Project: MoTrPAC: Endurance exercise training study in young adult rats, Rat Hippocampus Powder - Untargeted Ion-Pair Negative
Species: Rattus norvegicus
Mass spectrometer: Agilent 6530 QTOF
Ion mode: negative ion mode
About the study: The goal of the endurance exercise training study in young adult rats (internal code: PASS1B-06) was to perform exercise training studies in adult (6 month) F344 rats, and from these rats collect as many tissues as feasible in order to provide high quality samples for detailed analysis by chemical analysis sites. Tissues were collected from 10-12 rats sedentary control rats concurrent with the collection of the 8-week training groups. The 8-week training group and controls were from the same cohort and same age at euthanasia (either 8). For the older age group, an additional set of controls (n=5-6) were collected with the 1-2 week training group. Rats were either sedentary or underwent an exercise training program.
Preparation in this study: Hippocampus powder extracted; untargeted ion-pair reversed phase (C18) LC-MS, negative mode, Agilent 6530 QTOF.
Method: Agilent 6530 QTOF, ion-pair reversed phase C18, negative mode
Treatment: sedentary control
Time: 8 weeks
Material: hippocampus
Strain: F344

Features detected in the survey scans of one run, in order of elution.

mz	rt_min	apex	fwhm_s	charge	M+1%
432.950	0.28	1.3e3	9	-	-
59.015	0.32	4.5e3	8	-	-
310.203	0.33	3.1e3	6	-	-
618.921	0.37	1.3e3	8	-	-
574.956	0.38	1.4e3	17	-	-
634.886	0.38	1.3e3	8	-	-
614.928	0.42	1.5e3	9	1	32
608.908	0.42	1.2e3	27	-	-
522.968	0.42	1.1e3	31	-	-
532.921	0.43	1.5e3	40	-	-
616.927	0.48	1.6e3	13	-	-
600.950	0.48	1.5e3	21	-	-
636.966	0.48	1.1e3	19	-	-
756.863	0.52	1.2e3	7	-	-
616.916	0.55	1.5e3	6	-	-
618.920	0.62	1.2e3	24	-	-
476.964	0.63	1.2e3	25	-	-
562.980	0.63	1.1e3	22	-	-
540.971	0.65	1.4e3	39	-	-
510.939	0.65	1.2e3	18	-	-
616.941	0.65	1.1e3	10	-	-
632.882	0.75	1.3e3	15	-	-
576.939	0.75	1.3e3	16	-	-
658.937	0.75	1.3e3	14	-	-
574.954	0.78	1.3e3	18	-	-
700.928	0.80	1.2e3	20	-	-
716.932	0.82	1.3e3	9	-	-
214.182	0.85	1.5e3	10	-	-
340.994	0.85	1.3e3	8	-	-
600.951	0.85	1.3e3	7	-	-
474.968	0.87	2.1e3	47	-	-
116.929	0.87	1.6e3	17	-	-
616.919	0.92	1.3e3	12	-	-
510.936	0.92	1.2e3	16	-	-
1037.932	0.98	2.1e3	13	-	-
662.985	0.98	2.1e3	6	-	-
562.985	1.00	2.7e3	7	-	-
381.026	1.03	4.9e3	6	-	-
481.008	1.03	4.3e3	6	-	-
1020.972	1.03	3.7e3	11	-	-
870.939	1.03	3.4e3	9	-	-
774.954	1.03	3.4e3	7	-	-
299.020	1.03	2.8e3	5	-	-
852.917	1.03	2.2e3	7	-	-
952.949	1.07	5.4e3	7	1	46
872.938	1.07	3.5e3	5	-	-
592.968	1.07	2.9e3	10	-	-
1051.941	1.07	2.0e3	8	-	-
968.933	1.08	4.1e3	6	-	-
1116.955	1.08	3.8e3	6	-	-
790.933	1.08	1.6e3	7	-	-
1080.911	1.10	4.9e3	10	2	68
397.003	1.10	3.1e3	4	-	-
881.042	1.10	2.5e3	6	-	-
1146.945	1.12	5.6e3	6	1	92
1064.940	1.12	5.4e3	8	-	-
1098.950	1.12	5.3e3	9	1	58
1016.940	1.12	5.2e3	9	1	57
928.884	1.12	5.0e3	6	-	-
1172.414	1.12	4.9e3	5	1	65
254.983	1.12	4.8e3	6	-	-
1031.924	1.12	4.6e3	5	-	-
1164.426	1.12	4.5e3	5	2	126
1097.948	1.12	4.5e3	9	-	-
1123.426	1.12	4.5e3	5	2	126
1066.441	1.12	4.3e3	6	2	84
1039.916	1.12	4.2e3	7	-	-
1082.421	1.12	4.2e3	5	-	-
1197.439	1.12	4.1e3	6	-	-
1015.951	1.12	4.1e3	6	-	-
1048.895	1.12	4.0e3	6	-	-
942.862	1.12	4.0e3	5	-	-
982.936	1.12	3.9e3	6	-	-
999.910	1.12	3.7e3	6	-	-
1073.430	1.12	3.7e3	6	-	-
1155.434	1.12	3.5e3	9	1	103
1163.428	1.12	3.5e3	6	-	-
1131.412	1.12	3.3e3	5	1	75
1114.433	1.12	3.2e3	4	1	102
1106.444	1.12	3.2e3	6	1	110
1196.434	1.12	3.2e3	9	-	-
1049.953	1.12	3.2e3	10	-	-
1146.882	1.12	3.1e3	6	-	-
1082.968	1.12	3.1e3	9	-	-
799.031	1.12	3.1e3	6	-	-
1024.436	1.12	3.0e3	8	1	99
159.000	1.12	2.9e3	6	-	-
966.959	1.12	2.8e3	9	1	96
1033.430	1.12	2.8e3	5	2	180
1139.452	1.12	2.8e3	9	1	88
1038.847	1.12	2.7e3	5	-	-
701.049	1.12	2.7e3	6	-	-
1065.445	1.12	2.6e3	6	-	-
1147.432	1.12	2.6e3	7	2	197
520.980	1.12	2.5e3	4	-	-
1188.447	1.12	2.3e3	9	-	-
227.116	1.12	2.2e3	6	-	-
895.061	1.12	2.0e3	5	-	-
1049.467	1.12	1.8e3	5	-	-
504.007	1.12	1.8e3	9	-	-
782.980	1.13	5.4e3	9	-	-
844.879	1.13	5.3e3	6	-	-
1007.953	1.13	4.9e3	9	-	-
1195.930	1.13	4.7e3	9	-	-
1048.965	1.13	4.4e3	9	-	-
940.865	1.13	4.2e3	5	-	-
925.948	1.13	3.4e3	4	-	-
1189.448	1.13	3.4e3	5	2	123
1099.456	1.13	2.9e3	6	2	106
1108.004	1.13	2.9e3	7	-	-
934.940	1.13	2.8e3	5	-	-
984.936	1.13	2.8e3	9	-	-
1041.416	1.13	2.5e3	6	-	-
1126.976	1.13	2.5e3	4	-	-
569.041	1.13	2.4e3	5	-	-
1181.940	1.13	2.4e3	8	-	-
933.943	1.13	2.2e3	6	-	-
603.070	1.13	2.1e3	6	-	-
1179.408	1.13	2.0e3	5	-	-
897.017	1.13	2.0e3	5	-	-
941.931	1.13	2.0e3	5	-	-
865.065	1.13	1.9e3	6	-	-
963.047	1.13	1.8e3	6	-	-
950.901	1.15	2.5e3	12	-	-
979.018	1.15	2.4e3	6	-	-
685.076	1.15	2.4e3	4	-	-
715.072	1.15	1.6e3	6	-	-
242.080	1.22	2.7e3	4	-	-
667.230	1.23	5.7e3	3	-	-
792.244	1.23	5.4e3	4	-	-
271.005	1.23	4.8e3	3	-	-
286.978	1.23	3.8e3	3	-	-
361.139	1.23	3.3e3	5	-	-
316.117	1.23	2.9e3	5	-	-
127.052	1.23	2.9e3	5	-	-
778.136	1.23	2.5e3	4	-	-
500.171	1.23	1.9e3	4	-	-
1090.153	1.25	3.8e3	3	-	-
521.034	1.25	2.5e3	5	-	-
848.193	1.25	2.0e3	4	-	-
750.199	1.25	1.9e3	4	-	-
278.982	1.25	1.9e3	5	-	-
459.141	1.27	3.7e3	4	-	-
759.147	1.27	2.7e3	4	-	-
394.107	1.27	1.9e3	7	-	-
507.141	1.28	5.3e3	4	-	-
364.092	1.28	3.4e3	5	-	-
727.230	1.28	2.2e3	6	-	-
601.203	1.30	4.3e3	5	-	-
470.133	1.30	2.5e3	4	-	-
988.356	1.30	1.5e3	4	-	-
664.305	1.30	1.5e3	4	-	-
1073.394	1.32	3.7e3	6	1	42
1037.450	1.32	1.9e3	4	-	-
1047.549	1.33	5.7e3	4	-	-
276.131	1.33	2.4e3	4	-	-
669.339	1.33	2.3e3	5	-	-
407.201	1.33	2.1e3	5	-	-
1193.615	1.33	2.0e3	4	-	-
538.271	1.33	1.5e3	5	-	-
670.264	1.33	1.5e3	4	-	-
869.396	1.33	1.4e3	4	-	-
366.154	1.33	1.2e3	5	-	-
1057.418	1.33	1.2e3	5	-	-
1045.010	1.35	4.7e3	6	1	32
1079.450	1.35	2.9e3	5	-	-
686.235	1.35	1.9e3	4	-	-
487.177	1.35	1.7e3	5	-	-
669.203	1.35	1.7e3	7	-	-
692.291	1.35	1.4e3	4	-	-
664.212	1.35	1.4e3	5	-	-
561.223	1.35	1.3e3	4	-	-
555.168	1.35	1.2e3	4	-	-
466.124	1.37	4.9e3	9	1	22
472.180	1.37	3.0e3	5	-	-
796.285	1.37	2.4e3	4	-	-
277.059	1.37	2.3e3	6	-	-
169.062	1.37	2.1e3	4	-	-
283.114	1.37	1.9e3	4	-	-
590.268	1.38	2.2e3	4	-	-
265.027	1.40	4.7e3	3	-	-
307.074	1.40	4.3e3	4	-	-
454.145	1.40	4.2e3	3	-	-
768.282	1.40	4.1e3	4	-	-
448.094	1.40	4.1e3	4	-	-
847.355	1.40	3.8e3	5	-	-
857.307	1.40	3.6e3	3	-	-
196.029	1.40	2.8e3	10	-	-
455.086	1.40	2.8e3	5	-	-
543.170	1.40	2.5e3	4	-	-
496.194	1.40	1.7e3	3	-	-
173.094	1.40	1.3e3	4	-	-
879.284	1.40	1.3e3	4	-	-
484.145	1.40	1.2e3	5	-	-
820.279	1.40	1.2e3	5	-	-
397.116	1.40	1.1e3	6	-	-
726.237	1.42	5.3e3	4	-	-
867.256	1.42	3.6e3	3	-	-
506.144	1.42	3.6e3	10	-	-
1050.319	1.42	2.5e3	4	-	-
617.148	1.42	2.3e3	4	-	-
1191.338	1.42	2.2e3	4	-	-
889.235	1.42	2.0e3	4	1	65
482.131	1.42	1.6e3	4	-	-
905.209	1.42	1.3e3	4	-	-
78.960	1.43	5.7e3	19	-	-
835.158	1.43	4.2e3	4	-	-
1060.269	1.43	4.2e3	5	-	-
758.167	1.43	4.1e3	5	-	-
422.050	1.43	3.9e3	5	-	-
694.139	1.43	3.7e3	5	-	-
899.186	1.43	3.4e3	6	-	-
1008.274	1.43	2.9e3	4	-	-
553.120	1.43	2.9e3	4	-	-
1040.205	1.43	2.8e3	5	-	-
242.080	1.43	2.6e3	12	-	-
1159.243	1.43	2.6e3	6	-	-
915.157	1.43	2.0e3	5	-	-
689.211	1.43	1.9e3	10	-	-
1171.273	1.43	1.9e3	4	-	-
961.298	1.43	1.6e3	4	-	-
941.234	1.43	1.6e3	6	-	-
732.090	1.43	1.6e3	5	-	-
1030.254	1.43	1.5e3	4	-	-
1197.194	1.43	1.5e3	5	-	-
1102.317	1.43	1.4e3	5	-	-
847.190	1.43	1.4e3	4	-	-
774.141	1.43	1.3e3	6	-	-
957.203	1.43	1.2e3	6	-	-
1020.141	1.43	1.2e3	5	-	-
1117.198	1.43	1.2e3	4	-	-
1181.226	1.45	2.2e3	5	-	-
998.156	1.45	2.0e3	5	-	-
1139.181	1.45	1.8e3	5	1	34
857.138	1.45	1.8e3	4	-	-
1082.250	1.45	1.8e3	5	-	-
873.109	1.45	1.5e3	6	-	-
1056.178	1.45	1.5e3	5	-	-
116.072	1.45	1.4e3	10	-	-
566.164	1.45	1.3e3	4	-	-
1014.127	1.45	1.3e3	6	-	-
1098.218	1.45	1.1e3	7	-	-
1112.265	1.47	2.5e3	10	-	-
1078.156	1.47	1.2e3	7	-	-
647.163	1.48	5.7e3	11	1	19
606.119	1.48	3.1e3	11	1	32
1108.171	1.48	2.6e3	11	1	38
971.247	1.48	2.2e3	11	1	49
486.079	1.48	2.0e3	13	1	47
967.152	1.48	1.9e3	12	1	35
826.137	1.48	1.6e3	8	-	-
1134.247	1.48	1.5e3	8	1	43
1070.220	1.50	5.7e3	11	1	39
627.098	1.50	5.3e3	15	-	-
746.135	1.50	4.2e3	13	1	21
1092.202	1.50	4.1e3	10	1	31
951.183	1.50	3.4e3	10	1	32
1029.174	1.50	2.2e3	13	-	-
931.117	1.50	2.1e3	16	1	26
318.988	1.50	2.1e3	19	-	-
669.145	1.50	1.9e3	7	-	-
969.071	1.50	1.9e3	17	-	-
1192.173	1.50	1.8e3	14	-	-
1130.153	1.50	1.6e3	11	1	33
830.230	1.50	1.6e3	12	-	-
1114.186	1.50	1.4e3	12	-	-
993.228	1.50	1.3e3	7	-	-
943.074	1.50	1.2e3	16	-	-
1050.154	1.52	5.2e3	14	1	29
643.071	1.52	3.1e3	15	-	-
810.164	1.52	2.8e3	10	1	21
1072.137	1.52	2.4e3	14	1	39
174.041	1.52	2.3e3	11	-	-
790.098	1.52	1.9e3	16	-	-
989.134	1.52	1.6e3	9	-	-
1169.191	1.53	5.3e3	12	1	32
1066.124	1.53	3.5e3	13	1	34
314.028	1.53	2.2e3	14	-	-
806.071	1.53	2.1e3	15	-	-
1110.089	1.53	1.6e3	17	-	-
59.014	1.53	1.6e3	35	-	-
802.057	1.53	1.4e3	16	-	-
704.088	1.55	5.6e3	15	1	20
986.126	1.55	4.7e3	13	1	27
1191.173	1.55	4.7e3	12	-	-
1024.077	1.55	3.0e3	14	-	-
1094.119	1.55	1.3e3	15	-	-
826.132	1.55	1.3e3	15	-	-
222.015	1.55	1.2e3	17	-	-
601.021	1.57	3.9e3	14	-	-
925.106	1.57	3.8e3	12	-	-
784.088	1.57	3.1e3	15	1	23
748.053	1.57	2.4e3	16	-	-
781.990	1.57	1.2e3	18	-	-
1084.094	1.57	1.2e3	15	-	-
1149.126	1.58	4.3e3	12	1	41
1127.144	1.58	3.5e3	12	1	29
460.005	1.58	3.5e3	19	-	-
742.040	1.58	3.2e3	15	-	-
1088.108	1.58	2.8e3	14	1	30
563.070	1.58	2.3e3	16	-	-
1030.089	1.58	2.2e3	15	1	35
901.026	1.58	1.4e3	9	-	-
618.989	1.58	1.2e3	10	-	-
640.971	1.58	1.1e3	16	-	-
1104.079	1.58	1.1e3	16	-	-
883.059	1.60	3.7e3	14	1	23
1046.060	1.60	3.0e3	14	1	35
947.089	1.60	2.6e3	15	-	-
1165.096	1.60	2.5e3	13	-	-
1171.107	1.60	2.2e3	14	1	46
1106.074	1.60	1.5e3	16	1	36
1008.108	1.61	4.9e3	12	1	36
585.051	1.61	4.7e3	16	1	11
867.088	1.61	4.4e3	13	1	32
726.070	1.61	4.0e3	14	1	20
239.937	1.61	3.1e3	16	-	-
1187.078	1.61	3.0e3	12	-	-
965.059	1.61	1.5e3	14	-	-
477.969	1.61	1.4e3	18	-	-
1061.016	1.61	1.1e3	16	-	-
607.033	1.63	2.7e3	15	-	-
889.071	1.63	2.5e3	16	-	-
1052.072	1.63	1.4e3	18	-	-
1193.092	1.63	1.3e3	13	-	-
764.022	1.65	3.1e3	15	-	-
905.041	1.65	2.6e3	13	1	26
623.004	1.65	2.5e3	16	-	-
927.022	1.65	2.0e3	13	-	-
786.003	1.65	2.0e3	10	-	-
481.987	1.65	1.8e3	19	-	-
1068.043	1.65	1.8e3	14	-	-
1062.027	1.65	1.4e3	17	1	60
911.054	1.65	1.4e3	15	-	-
1084.014	1.65	1.4e3	11	-	-
383.098	1.66	3.7e3	8	-	-
982.993	1.66	1.6e3	70	-	-
942.990	1.66	1.5e3	9	-	-
770.035	1.66	1.2e3	10	-	-
466.013	1.68	2.0e3	16	-	-
644.984	1.68	1.5e3	8	-	-
949.004	1.68	1.4e3	8	-	-
801.973	1.68	1.4e3	11	-	-
964.972	1.68	1.4e3	7	-	-
1105.993	1.68	1.2e3	10	-	-
391.130	1.75	1.2e3	6	-	-
491.018	1.75	1.2e3	10	-	-
474.046	1.75	1.1e3	8	-	-
111.020	1.76	3.8e3	9	-	-
243.061	1.76	1.9e3	11	-	-
222.080	1.76	1.7e3	4	-	-
409.015	1.76	1.1e3	6	-	-
469.033	1.76	1.1e3	5	-	-
145.062	1.78	1.3e3	9	-	-
319.077	1.80	3.2e3	6	-	-
375.134	1.80	2.2e3	7	-	-
388.037	1.80	1.5e3	11	-	-
234.975	1.80	1.3e3	13	-	-
233.022	1.80	1.2e3	7	-	-
148.044	1.81	3.1e3	9	-	-
230.047	1.81	2.9e3	10	-	-
477.065	1.81	1.3e3	7	-	-
486.011	1.83	1.3e3	6	-	-
628.026	1.83	1.2e3	6	-	-
559.068	1.83	1.2e3	8	-	-
577.040	1.83	1.2e3	7	-	-
141.017	1.85	2.5e3	10	-	-
470.040	1.85	1.6e3	9	-	-
61.989	1.86	1.7e3	8	-	-
222.082	1.88	1.9e3	7	-	-
158.940	1.88	1.5e3	8	-	-
563.995	1.88	1.3e3	15	-	-
478.988	1.88	1.2e3	8	-	-
552.041	1.88	1.1e3	6	-	-
381.010	1.90	1.3e3	23	-	-
474.969	1.90	1.2e3	23	-	-
463.015	1.91	1.7e3	19	-	-
556.972	1.91	1.6e3	15	-	-
480.985	1.91	1.6e3	13	-	-
117.929	1.95	1.4e3	27	-	-
216.854	1.96	1.9e3	35	-	-
1051.946	1.96	1.4e3	34	-	-
588.962	1.96	1.4e3	11	-	-
1033.986	1.96	1.2e3	48	-	-
220.009	1.98	3.0e3	10	-	-
490.987	1.98	2.1e3	6	-	-
315.003	1.98	1.7e3	10	-	-
92.026	1.98	1.6e3	9	-	-
644.998	1.98	1.2e3	11	-	-
457.054	1.98	1.1e3	9	-	-
496.981	2.00	1.6e3	10	-	-
445.057	2.00	1.2e3	7	-	-
451.008	2.00	1.2e3	9	-	-
631.041	2.00	1.2e3	7	-	-
817.021	2.00	1.1e3	7	-	-
567.000	2.01	2.6e3	8	-	-
391.019	2.01	1.5e3	10	-	-
510.980	2.01	1.5e3	6	-	-
332.975	2.01	1.5e3	13	-	-
271.070	2.01	1.3e3	10	-	-
